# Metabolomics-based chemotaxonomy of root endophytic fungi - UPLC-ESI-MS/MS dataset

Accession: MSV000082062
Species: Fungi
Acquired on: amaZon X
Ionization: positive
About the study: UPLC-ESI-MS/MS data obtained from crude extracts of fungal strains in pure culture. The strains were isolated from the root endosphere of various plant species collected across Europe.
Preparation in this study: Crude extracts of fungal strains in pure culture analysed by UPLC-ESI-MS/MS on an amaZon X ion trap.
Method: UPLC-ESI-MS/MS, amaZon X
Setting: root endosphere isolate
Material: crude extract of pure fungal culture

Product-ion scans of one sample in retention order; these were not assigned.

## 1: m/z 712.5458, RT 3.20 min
333.926 240; 351.943 359; 381.965 237; 382.758 244; 384.796 1000; 416.866 230; 428.491 176; 431.929 172; 438.951 185; 469.922 315; 470.955 248; 502.874 324; 534.976 215; 545.911 218; 546.901 175; 547.729 198; 551.851 181; 558.924 275; 560.043 645; 560.828 299; 566.000 231; 582.678 176; 593.064 295; 617.331 222; 648.000 894; 648.810 202; 674.024 212; 692.916 296

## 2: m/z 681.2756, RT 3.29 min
313.928 450; 334.928 297; 351.924 473; 376.928 347; 392.041 729; 408.928 352; 420.022 281; 457.147 305; 470.079 810; 470.969 402; 494.117 314; 514.928 466; 528.210 300; 528.893 286; 551.959 1000; 588.030 507; 600.053 412; 616.116 413; 623.137 365; 624.303 319; 627.867 270; 632.897 278; 635.197 309; 641.150 390; 660.959 271; 661.855 401; 663.360 405; 664.283 452

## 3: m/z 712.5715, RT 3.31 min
323.053 128; 380.954 127; 381.975 195; 387.991 198; 429.901 260; 495.866 113; 497.959 179; 505.053 139; 522.117 257; 529.039 119; 565.742 145; 603.991 173; 621.185 145; 648.098 118; 658.975 106; 666.091 108; 672.272 229; 673.051 138; 674.152 1000; 674.844 172; 675.209 338; 676.184 572; 676.412 144; 677.214 437; 678.458 158; 692.131 154; 693.109 216; 693.913 118

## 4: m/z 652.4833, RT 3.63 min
244.001 390; 271.035 237; 383.867 188; 389.181 175; 398.943 186; 404.680 171; 435.866 142; 440.060 1000; 441.153 419; 443.803 149; 460.183 173; 463.994 146; 468.071 278; 479.151 169; 491.116 136; 507.066 152; 510.334 134; 523.961 177; 564.929 185; 573.703 282; 573.996 322; 579.376 238; 588.526 160; 592.144 180; 592.964 384; 632.195 200; 635.108 267; 641.023 176

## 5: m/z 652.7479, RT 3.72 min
314.210 79; 322.959 136; 366.834 123; 372.741 80; 393.741 91; 430.950 121; 437.931 82; 444.991 89; 458.961 133; 459.429 92; 459.974 109; 483.834 82; 499.877 121; 501.021 112; 549.995 131; 564.293 146; 579.142 116; 587.908 80; 591.272 99; 592.990 84; 617.071 84; 632.209 176; 633.103 267; 634.074 153; 634.287 109; 635.153 1000; 635.993 117; 636.218 123

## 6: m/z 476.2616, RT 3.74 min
164.991 138; 189.087 99; 253.841 110; 264.849 91; 295.928 68; 304.053 132; 339.928 71; 361.928 86; 364.897 107; 375.897 117; 385.087 75; 385.928 123; 386.898 92; 415.866 82; 418.276 97; 427.904 68; 429.929 74; 430.966 107; 431.991 107; 440.054 82; 443.084 68; 455.905 255; 456.831 156; 457.999 225; 458.841 442; 459.102 1000; 460.134 69; 460.679 187

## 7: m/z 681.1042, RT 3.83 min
291.772 588; 381.959 530; 389.838 341; 409.953 566; 442.804 535; 457.991 1000; 473.898 490; 475.958 460; 488.943 819; 494.803 373; 511.928 610; 512.929 446; 575.928 325; 585.991 319; 592.959 447; 614.147 515; 616.241 326; 618.209 421; 619.022 435; 628.053 505; 633.298 327; 636.178 542; 643.149 365; 661.004 410; 661.150 309; 662.089 740; 662.973 913; 664.209 444

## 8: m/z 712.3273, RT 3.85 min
273.928 334; 352.913 294; 429.834 333; 431.834 429; 438.089 454; 442.971 470; 468.991 279; 495.147 314; 495.384 272; 500.084 385; 524.002 521; 530.911 414; 539.272 285; 550.117 350; 575.209 304; 634.043 294; 639.196 306; 647.110 391; 649.152 564; 652.487 443; 664.069 449; 674.648 320; 675.170 287; 680.990 279; 683.084 273; 692.061 333; 694.052 1000; 696.336 465

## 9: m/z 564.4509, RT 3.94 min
199.959 48; 219.911 41; 248.894 57; 264.022 46; 280.928 43; 282.931 46; 354.336 60; 401.990 40; 407.866 41; 456.993 56; 459.128 48; 474.821 124; 485.116 78; 489.023 41; 500.035 63; 501.079 57; 502.921 50; 503.206 64; 517.967 43; 527.076 49; 529.229 49; 544.111 201; 545.137 148; 546.047 302; 547.205 1000; 547.981 60; 548.196 166; 554.429 58

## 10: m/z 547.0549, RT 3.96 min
176.928 366; 267.085 410; 278.945 312; 293.872 262; 343.897 306; 366.959 337; 371.070 641; 383.803 413; 384.928 267; 395.827 517; 402.963 530; 451.996 297; 457.899 438; 464.980 265; 467.990 300; 472.057 493; 485.980 297; 490.084 325; 503.053 585; 508.903 543; 514.933 288; 527.082 665; 527.611 828; 528.065 1000; 528.318 394; 529.094 480; 530.071 667; 535.365 308

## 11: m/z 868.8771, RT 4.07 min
396.098 75; 414.104 165; 415.205 93; 483.959 46; 587.979 46; 597.144 50; 605.985 40; 607.273 50; 607.832 44; 609.021 59; 609.891 51; 611.071 48; 721.360 122; 722.443 1000; 723.469 402; 758.835 55; 794.241 50; 797.217 44; 807.291 51; 815.241 43; 830.224 48; 832.260 49; 833.679 54; 848.145 50; 849.060 82; 849.288 52; 866.538 195; 867.058 41

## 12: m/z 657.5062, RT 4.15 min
486.011 174; 487.007 74; 504.003 84; 621.146 167; 622.215 100; 639.174 1000; 640.127 313

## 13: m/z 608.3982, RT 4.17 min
177.052 141; 237.959 122; 273.085 133; 294.958 579; 296.036 158; 297.772 206; 307.102 126; 336.999 266; 344.931 187; 362.985 189; 399.054 142; 411.928 145; 433.960 127; 437.959 126; 443.022 204; 473.835 138; 489.866 122; 491.080 155; 534.836 206; 543.084 244; 547.991 164; 558.165 172; 573.225 135; 588.204 1000; 589.139 226; 590.160 597; 590.526 193; 591.263 924

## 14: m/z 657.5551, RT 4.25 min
486.055 86; 486.996 84; 503.090 43; 504.052 87; 620.121 31; 621.189 170; 622.137 110; 637.284 34; 638.178 51; 638.365 46; 639.154 1000; 640.180 307

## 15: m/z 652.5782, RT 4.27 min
264.949 225; 308.936 281; 312.010 250; 313.148 221; 345.429 306; 383.846 278; 387.928 208; 395.863 280; 417.022 210; 431.893 392; 439.116 313; 473.937 269; 483.709 284; 500.866 235; 515.977 532; 530.866 256; 543.991 217; 559.272 283; 564.165 484; 574.083 291; 592.086 254; 618.266 309; 632.166 445; 633.070 418; 633.238 275; 634.202 520; 635.323 770; 636.224 1000

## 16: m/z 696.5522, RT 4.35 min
341.897 180; 355.928 162; 369.024 192; 375.678 204; 385.916 173; 391.941 252; 412.873 184; 421.941 201; 422.897 267; 450.991 304; 467.991 159; 473.461 293; 527.091 280; 541.022 180; 545.037 249; 546.025 309; 573.048 233; 618.147 243; 620.166 268; 631.009 157; 633.201 159; 634.025 244; 659.082 205; 661.156 180; 676.180 577; 677.220 310; 678.182 612; 679.331 1000

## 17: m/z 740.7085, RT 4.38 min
264.825 149; 340.991 99; 370.986 176; 405.026 127; 441.053 114; 456.943 426; 458.005 148; 459.087 105; 468.400 200; 485.740 101; 513.837 102; 604.584 105; 631.235 184; 677.106 90; 681.201 101; 681.992 152; 693.054 134; 703.228 231; 715.999 182; 720.059 227; 720.456 194; 721.205 271; 721.506 109; 722.141 178; 722.302 114; 722.720 159; 723.374 1000; 724.402 464

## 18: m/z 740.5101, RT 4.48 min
451.710 321; 482.053 410; 487.061 322; 510.808 477; 517.988 408; 550.084 392; 570.647 340; 610.189 604; 636.172 341; 663.308 366; 664.097 605; 677.336 426; 684.055 567; 689.772 353; 693.226 406; 695.174 469; 700.067 348; 702.460 398; 702.948 369; 720.175 1000; 720.990 455; 721.254 941; 722.147 967; 722.277 339; 722.586 456; 723.090 541; 723.346 753; 736.345 357

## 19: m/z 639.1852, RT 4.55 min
269.962 273; 309.995 110; 335.964 104; 350.950 140; 352.982 258; 361.959 235; 377.924 234; 426.858 98; 437.023 108; 442.935 232; 460.972 938; 461.934 177; 485.978 427; 488.973 98; 502.140 229; 503.019 363; 509.869 98; 516.098 173; 595.128 162; 601.275 130; 602.171 103; 619.212 1000; 620.201 282; 621.195 894; 622.184 496; 623.298 198; 624.160 292; 625.152 202

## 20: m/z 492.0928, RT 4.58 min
136.990 502; 138.076 94; 174.996 300; 190.868 79; 204.772 245; 204.953 359; 205.886 91; 261.066 80; 270.951 135; 278.813 105; 310.864 193; 311.978 107; 326.969 85; 336.901 129; 338.019 181; 354.972 354; 367.996 1000; 368.943 251; 379.053 119; 398.890 92; 405.990 102; 416.900 117; 445.037 77; 472.102 283; 473.075 133; 473.967 333; 475.195 159; 476.897 92

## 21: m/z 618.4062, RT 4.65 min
296.991 42; 297.947 54; 315.019 33; 357.004 267; 357.959 42; 363.947 58; 460.044 81; 461.058 43; 481.051 1000; 482.013 232; 485.995 32; 488.031 244; 488.991 62

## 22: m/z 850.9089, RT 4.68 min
364.084 41; 379.075 45; 396.163 145; 397.196 86; 537.042 46; 558.251 68; 559.339 39; 560.011 52; 569.061 36; 599.145 62; 614.334 36; 629.153 38; 638.324 33; 704.439 1000; 705.408 362; 706.490 143; 710.334 44; 726.741 33; 733.181 31; 736.393 34; 795.254 33; 804.133 41; 812.142 43; 830.293 110; 831.283 155; 832.229 35; 833.214 143; 848.393 40

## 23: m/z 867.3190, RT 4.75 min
380.167 41; 412.163 292; 413.150 74; 414.168 108; 576.341 36; 720.479 1000; 721.488 416; 722.441 577; 723.430 117; 850.543 698; 864.544 36

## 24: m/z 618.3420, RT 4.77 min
294.960 73; 295.978 63; 297.907 47; 314.965 60; 316.056 53; 346.905 57; 356.970 200; 357.956 71; 362.849 57; 364.059 57; 364.960 94; 421.940 51; 460.010 119; 478.957 109; 481.016 1000; 482.040 332; 485.985 158; 487.953 468; 494.997 47; 522.659 69; 556.348 68; 560.179 63; 565.291 79; 580.232 111; 581.140 121; 583.325 52; 599.056 65; 600.129 115

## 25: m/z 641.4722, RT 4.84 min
460.041 47; 486.016 257; 487.066 94; 488.008 204; 489.032 86; 504.005 44; 621.234 41; 623.155 1000; 624.107 343

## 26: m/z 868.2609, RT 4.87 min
414.178 227; 415.140 49; 576.320 60; 720.408 38; 722.472 1000; 723.416 347; 724.330 40; 850.475 61; 866.541 41

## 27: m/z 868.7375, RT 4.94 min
378.176 170; 379.163 39; 394.103 80; 395.215 32; 396.146 108; 412.142 84; 414.137 177; 415.190 36; 577.288 32; 617.165 42; 704.387 54; 705.495 54; 720.408 151; 721.436 65; 722.442 1000; 723.426 491; 724.444 161; 848.263 37; 849.364 41; 850.548 281; 851.548 131; 866.519 471

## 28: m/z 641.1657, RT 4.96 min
298.941 69; 300.011 45; 311.894 40; 324.947 62; 350.932 255; 361.892 44; 363.930 42; 443.050 42; 460.036 156; 461.065 64; 476.049 49; 477.046 72; 478.137 45; 485.999 665; 486.969 219; 488.010 229; 489.041 53; 496.939 42; 503.028 178; 503.992 68; 515.019 62; 516.042 41; 579.151 47; 604.189 111; 621.180 771; 622.202 456; 623.128 1000; 624.176 190

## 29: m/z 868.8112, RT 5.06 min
378.165 30; 380.218 148; 381.155 45; 396.133 69; 414.275 47; 704.386 72; 705.435 36; 706.429 52; 720.450 91; 721.431 33; 722.440 194; 723.444 83; 724.430 93; 848.104 48; 849.309 66; 850.524 1000; 851.519 534; 852.576 133; 866.502 330

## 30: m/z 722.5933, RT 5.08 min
232.053 36; 254.209 42; 263.928 36; 294.991 43; 337.866 41; 381.089 34; 386.980 34; 396.268 45; 398.199 54; 414.121 79; 431.958 38; 492.115 40; 540.584 32; 561.314 50; 576.246 40; 576.438 41; 577.153 48; 600.038 37; 647.953 57; 657.148 44; 663.283 38; 687.064 46; 694.178 36; 702.218 208; 703.256 72; 704.408 1000; 705.377 558; 706.502 60

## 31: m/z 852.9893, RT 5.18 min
380.178 41; 398.214 225; 399.196 76; 560.321 42; 706.488 1000; 706.795 47; 707.422 485; 708.456 124

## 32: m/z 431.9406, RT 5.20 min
135.084 221; 145.139 167; 171.067 406; 173.178 216; 174.115 152; 179.115 153; 207.116 279; 209.051 160; 211.115 317; 217.209 223; 223.211 289; 240.960 173; 313.272 195; 317.084 190; 340.102 394; 342.084 228; 356.226 222; 357.259 255; 358.131 1000; 358.393 282; 365.115 154; 368.022 332; 396.928 219; 402.697 164; 412.104 234; 414.082 246; 424.210 222; 429.969 760

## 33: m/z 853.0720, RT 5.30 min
398.174 244; 399.245 56; 560.256 49; 706.435 1000; 707.447 454; 708.416 110

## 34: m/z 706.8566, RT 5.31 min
366.140 45; 380.180 80; 381.086 32; 398.147 546; 399.208 196; 560.310 1000; 561.274 350; 562.306 77

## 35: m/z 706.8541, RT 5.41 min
380.164 72; 398.191 476; 399.168 163; 560.325 1000; 561.286 401; 562.310 68

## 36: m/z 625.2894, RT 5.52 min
200.943 36; 363.950 81; 460.021 121; 461.033 36; 462.015 65; 488.013 1000; 489.001 212

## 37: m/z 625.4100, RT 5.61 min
200.940 63; 272.060 34; 324.956 42; 337.977 48; 363.982 164; 365.013 39; 460.024 154; 461.020 46; 462.020 237; 463.053 41; 488.014 1000; 489.000 208; 605.084 47; 606.087 38; 607.084 30

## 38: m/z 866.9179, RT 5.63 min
412.171 257; 413.170 54; 706.548 77; 720.475 1000; 721.483 460; 722.451 187; 836.534 167; 850.518 261; 864.552 34

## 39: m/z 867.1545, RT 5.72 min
398.093 414; 412.105 167; 413.138 118; 441.079 209; 448.075 89; 490.148 104; 499.151 135; 632.168 72; 646.140 69; 706.485 999; 707.485 180; 720.436 1000; 721.394 665; 722.464 954; 803.165 87; 806.144 69; 809.273 80; 816.460 77; 829.422 110; 830.106 74; 836.442 178; 846.370 76; 847.223 148; 847.437 71; 848.059 101; 848.289 206; 850.601 444; 864.503 168

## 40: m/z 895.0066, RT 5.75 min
380.122 126; 396.203 59; 398.188 188; 399.112 91; 441.065 771; 442.041 640; 443.083 115; 473.008 193; 474.059 136; 475.053 164; 588.245 70; 706.434 349; 707.537 126; 730.318 56; 734.457 1000; 735.419 341; 736.487 57; 748.487 848; 749.458 572; 750.442 160; 756.462 56; 834.553 572; 835.519 170; 874.195 65; 876.215 124; 876.609 71; 883.793 61; 892.585 56

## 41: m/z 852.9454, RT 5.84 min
398.183 255; 399.109 41; 560.346 36; 706.467 1000; 707.436 378; 708.455 93

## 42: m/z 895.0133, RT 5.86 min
380.288 48; 398.182 40; 441.076 232; 442.097 65; 473.071 64; 586.415 41; 602.323 30; 706.357 41; 748.463 1000; 749.430 399; 750.448 139; 834.542 138; 875.334 33

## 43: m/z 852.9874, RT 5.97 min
380.189 40; 398.170 219; 399.166 48; 560.409 52; 706.479 1000; 707.432 424; 708.400 96

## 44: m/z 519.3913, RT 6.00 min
237.096 82; 242.967 58; 310.967 62; 320.914 76; 335.040 136; 343.077 93; 366.918 78; 375.164 63; 385.053 61; 417.050 132; 435.055 156; 446.963 71; 447.138 70; 452.991 112; 463.066 83; 464.109 81; 465.140 280; 466.128 100; 481.169 147; 482.130 91; 483.118 663; 484.046 78; 497.161 62; 498.836 59; 499.163 391; 500.099 195; 501.172 1000; 502.121 214

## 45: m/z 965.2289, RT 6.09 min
706.465 163; 707.453 94; 708.460 30; 776.468 39; 818.553 46; 850.567 1000; 851.526 386; 852.555 221; 853.633 32

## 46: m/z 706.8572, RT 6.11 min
291.853 89; 313.146 88; 380.209 92; 385.878 97; 398.178 367; 399.168 198; 426.179 91; 464.967 88; 468.952 87; 479.193 107; 480.062 153; 480.923 179; 486.148 99; 497.993 279; 499.143 227; 500.066 130; 501.056 115; 546.497 90; 558.289 91; 560.259 1000; 561.354 347; 625.085 97; 664.679 97; 686.348 793; 686.916 205; 687.231 379; 688.263 124; 704.515 113

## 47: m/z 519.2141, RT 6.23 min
246.957 33; 299.061 34; 330.993 37; 334.993 40; 337.039 46; 355.067 101; 364.945 60; 373.057 82; 391.010 33; 419.143 122; 420.091 40; 421.096 42; 429.102 54; 437.046 51; 447.134 194; 448.097 75; 463.055 33; 464.121 39; 465.136 722; 466.101 142; 481.166 161; 482.111 36; 483.138 969; 484.122 158; 499.131 373; 500.206 124; 501.129 1000; 502.163 119

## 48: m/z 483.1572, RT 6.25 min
183.038 73; 225.166 118; 266.961 104; 273.081 83; 299.026 85; 301.040 158; 309.064 92; 319.162 110; 323.027 75; 370.022 77; 372.927 101; 391.155 75; 411.073 89; 421.056 141; 421.974 79; 428.943 99; 438.973 78; 445.024 173; 447.079 589; 448.150 77; 449.897 77; 453.123 124; 454.104 131; 463.065 434; 464.024 154; 464.169 92; 465.157 1000; 466.148 286

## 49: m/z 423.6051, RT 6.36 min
202.960 169; 216.978 32; 229.050 61; 253.049 34; 255.051 56; 267.128 70; 281.100 49; 297.157 32; 316.149 43; 329.045 31; 365.256 42; 395.205 38; 405.153 1000; 406.122 337

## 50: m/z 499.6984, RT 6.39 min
226.899 43; 264.952 48; 277.942 53; 279.953 46; 293.004 45; 303.064 43; 307.060 84; 327.055 44; 336.007 61; 361.012 62; 371.024 93; 383.096 48; 399.111 43; 419.090 84; 422.092 49; 423.128 86; 425.104 45; 433.031 52; 435.081 104; 441.039 60; 445.066 62; 451.114 43; 463.057 163; 464.116 103; 480.122 90; 481.091 1000; 482.119 363; 491.866 44

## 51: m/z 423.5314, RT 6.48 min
187.022 93; 197.053 126; 200.838 227; 201.092 144; 202.898 1000; 204.146 94; 222.942 92; 223.879 121; 237.053 206; 240.804 89; 261.053 92; 266.980 202; 267.122 101; 271.079 105; 280.913 200; 292.934 146; 300.981 189; 355.875 158; 359.051 96; 374.116 120; 375.147 108; 379.116 172; 385.897 150; 403.490 95; 403.868 122; 405.130 785; 405.949 247; 406.934 130
